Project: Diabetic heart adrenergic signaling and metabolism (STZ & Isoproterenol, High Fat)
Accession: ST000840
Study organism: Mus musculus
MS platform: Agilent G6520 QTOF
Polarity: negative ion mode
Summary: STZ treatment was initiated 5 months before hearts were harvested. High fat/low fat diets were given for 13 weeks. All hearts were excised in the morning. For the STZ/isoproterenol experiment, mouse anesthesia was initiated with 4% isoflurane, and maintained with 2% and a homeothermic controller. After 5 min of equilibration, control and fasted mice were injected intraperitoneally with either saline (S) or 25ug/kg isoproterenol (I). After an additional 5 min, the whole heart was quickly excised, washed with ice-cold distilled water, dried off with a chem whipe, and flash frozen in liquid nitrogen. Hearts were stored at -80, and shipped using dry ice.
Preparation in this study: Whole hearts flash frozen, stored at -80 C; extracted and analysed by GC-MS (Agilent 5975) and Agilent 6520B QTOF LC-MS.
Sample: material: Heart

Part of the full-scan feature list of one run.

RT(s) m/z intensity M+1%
1921 345.091 9.9e2 -
1922 318.883 8.0e2 -
1922 314.902 7.8e2 -
1924 274.055 9.6e2 -
1925 235.001 7.6e2 -
1926 519.114 7.0e2 -
1927 248.975 1.6e3 -
1927 316.884 9.5e2 -
1927 422.231 9.0e2 -
1927 265.029 7.3e2 -
1927 273.886 7.1e2 -
1928 156.950 8.1e2 -
1929 174.957 1.0e3 -
1929 332.918 7.4e2 -
1929 141.016 7.2e2 -
1930 312.911 1.5e3 -
1930 958.231 1.1e3 -
1930 120.038 8.1e2 -
1930 430.979 7.6e2 -
1930 291.100 6.9e2 -
1931 159.846 1.0e3 -
1932 174.953 1.1e3 -
1932 389.310 1.0e3 36
1932 260.920 8.6e2 -
1934 257.925 1.4e3 -
1934 177.045 1.1e3 -
1934 193.056 8.8e2 -
1934 209.070 8.8e2 -
1935 336.900 1.8e3 -
1936 407.156 7.2e2 -
1937 196.907 1.4e3 -
1938 263.008 1.2e3 -
1938 465.137 1.1e3 -
1938 192.073 6.9e2 -
1939 292.892 9.4e2 -
1939 407.161 7.8e2 -
1940 711.943 8.9e2 -
1940 316.886 8.6e2 -
1943 132.870 8.5e2 -
1944 291.101 7.3e2 -
1945 314.906 7.7e2 -
1945 1023.362 7.2e2 72
1948 327.028 8.8e2 -
1948 274.055 8.1e2 -
1948 212.083 8.0e2 -
1950 288.911 1.5e3 -
1950 480.969 7.1e2 -
1952 263.007 1.1e3 -
1952 173.959 9.9e2 -
1953 316.881 1.1e3 -
1953 265.151 9.6e2 -
1953 600.239 7.3e2 -
1954 273.884 8.8e2 -
1954 192.912 7.6e2 -
1955 466.130 7.3e2 -
1956 330.981 8.1e2 -
1956 318.151 7.0e2 -
1957 195.813 8.3e2 -
1958 141.017 8.5e2 -
1958 984.996 7.9e2 -
1958 214.915 7.6e2 -
1959 330.922 1.1e3 -
1959 192.071 7.0e2 -
1960 197.809 8.9e2 -
1960 637.210 8.9e2 -
1960 603.967 7.1e2 -
1961 291.103 7.3e2 -
1961 292.889 7.0e2 -
1962 265.152 9.6e2 -
1962 292.891 8.7e2 -
1963 432.261 8.0e2 -
1964 198.958 9.9e2 -
1964 193.055 7.8e2 -
1965 288.913 1.2e3 -
1966 256.236 7.5e2 -
1966 396.864 7.2e2 -
1967 257.926 1.4e3 -
1968 259.925 9.2e2 -
1969 135.896 7.5e2 -
1973 263.008 1.2e3 -
1973 330.925 1.0e3 -
1973 444.132 7.3e2 -
1975 177.043 1.7e3 -
1975 637.211 8.9e2 -
1978 966.000 8.8e2 -
1978 636.211 7.6e2 -
1978 193.056 7.4e2 -
1979 444.138 7.3e2 -
1979 318.148 7.2e2 -
1980 693.974 6.9e2 -
1982 233.927 1.1e3 -
1983 202.056 7.2e2 -
1984 275.108 1.7e3 -
1984 422.231 9.3e2 -
1985 291.099 8.4e2 -
1986 249.039 1.4e3 -
1986 389.309 9.7e2 -
1987 274.054 1.1e3 -
1988 313.909 8.7e2 -
1988 519.111 8.5e2 -
1988 325.187 7.5e2 -
1988 209.068 7.5e2 -
1989 141.017 1.1e3 -
1989 227.202 9.0e2 -
1990 1159.992 1.0e3 -
1991 208.072 1.6e3 -
1991 260.921 9.7e2 -
1992 407.161 7.4e2 -
1992 314.905 7.3e2 -
1993 176.982 6.9e2 -
1993 209.937 6.9e2 -
1994 263.010 1.3e3 -
1994 234.922 9.4e2 -
1995 330.920 1.1e3 -
1996 465.128 1.4e3 -
1997 174.954 8.7e2 -
1997 290.064 7.6e2 -
1997 156.950 7.4e2 -
1997 209.072 6.9e2 -
1998 177.043 1.3e3 -
1998 407.155 7.0e2 -
1999 312.910 1.6e3 -
2000 330.975 8.2e2 -
2000 828.992 7.6e2 -
2001 984.996 8.4e2 -
2003 316.883 1.0e3 -
2003 157.123 7.1e2 -
2004 193.055 9.3e2 -
2004 209.068 8.2e2 -
2004 444.134 7.5e2 -
2006 422.229 7.9e2 -
2007 711.941 7.5e2 -
2007 155.947 6.9e2 -
2008 177.043 1.5e3 -
2008 249.039 1.4e3 -
2009 235.000 1.0e3 -
2011 327.030 9.0e2 -
2013 389.310 9.6e2 -
2014 197.809 9.7e2 -
2014 636.211 9.5e2 -
2015 195.812 9.2e2 -
2016 465.134 1.3e3 -
2016 314.908 7.7e2 -
2016 380.974 7.1e2 -
2017 196.906 1.2e3 -
2018 120.039 9.0e2 -
2019 171.137 7.4e2 -
2020 135.895 8.0e2 -
2021 603.962 7.7e2 -
2024 174.954 1.1e3 -
2025 198.956 1.3e3 -
2025 257.929 1.3e3 -
2025 318.881 6.8e2 -
2026 339.035 7.4e2 -
2027 519.112 8.0e2 -
2027 985.001 7.7e2 -
2031 288.911 1.3e3 -
2031 155.948 7.5e2 -
2031 261.056 6.9e2 -
2032 691.977 1.1e3 -
2033 271.099 1.6e3 -
2033 263.006 1.2e3 -
2033 265.025 8.2e2 -
2035 711.946 7.0e2 -
2036 407.157 7.4e2 -
2037 422.232 1.0e3 -
2038 235.001 7.2e2 -
2039 257.926 1.3e3 -
2040 214.916 1.0e3 -
2040 202.056 9.4e2 -
2042 176.896 1.5e3 -
2042 637.211 9.9e2 57
2042 327.029 9.3e2 -
2045 265.148 1.1e3 -
2045 345.091 8.8e2 -
2046 209.072 8.2e2 -
2048 214.913 7.3e2 -
2050 195.908 1.5e3 -
2050 193.054 8.2e2 -
2050 265.028 7.9e2 -
2051 465.142 9.7e2 -
2052 197.808 1.0e3 -
2052 380.978 7.6e2 -
2052 261.057 6.9e2 -
2054 233.926 1.3e3 -
2054 260.920 8.3e2 -
2054 157.124 7.3e2 -
2055 273.886 7.0e2 -
2058 120.039 7.9e2 -
2061 332.269 1.2e3 -
2061 314.907 8.5e2 -
2061 519.117 7.6e2 -
2063 465.129 1.2e3 -
2067 274.053 1.0e3 -
2067 407.158 8.9e2 -
2067 444.134 7.1e2 -
2068 209.071 7.6e2 -
2071 311.915 6.9e2 -
2072 257.927 1.1e3 -
2072 316.884 9.4e2 -
2073 263.009 1.1e3 -
2073 193.058 9.7e2 -
2073 265.151 9.4e2 -
2077 193.054 1.1e3 -
2078 332.274 1.0e3 -
2079 141.015 9.2e2 -
2080 202.054 8.1e2 -
2081 519.113 7.4e2 -
2083 233.044 1.7e3 -
2084 330.920 1.2e3 -
2085 345.090 1.1e3 -
2085 174.956 9.8e2 -
2086 380.978 7.2e2 -
2086 256.238 7.2e2 -
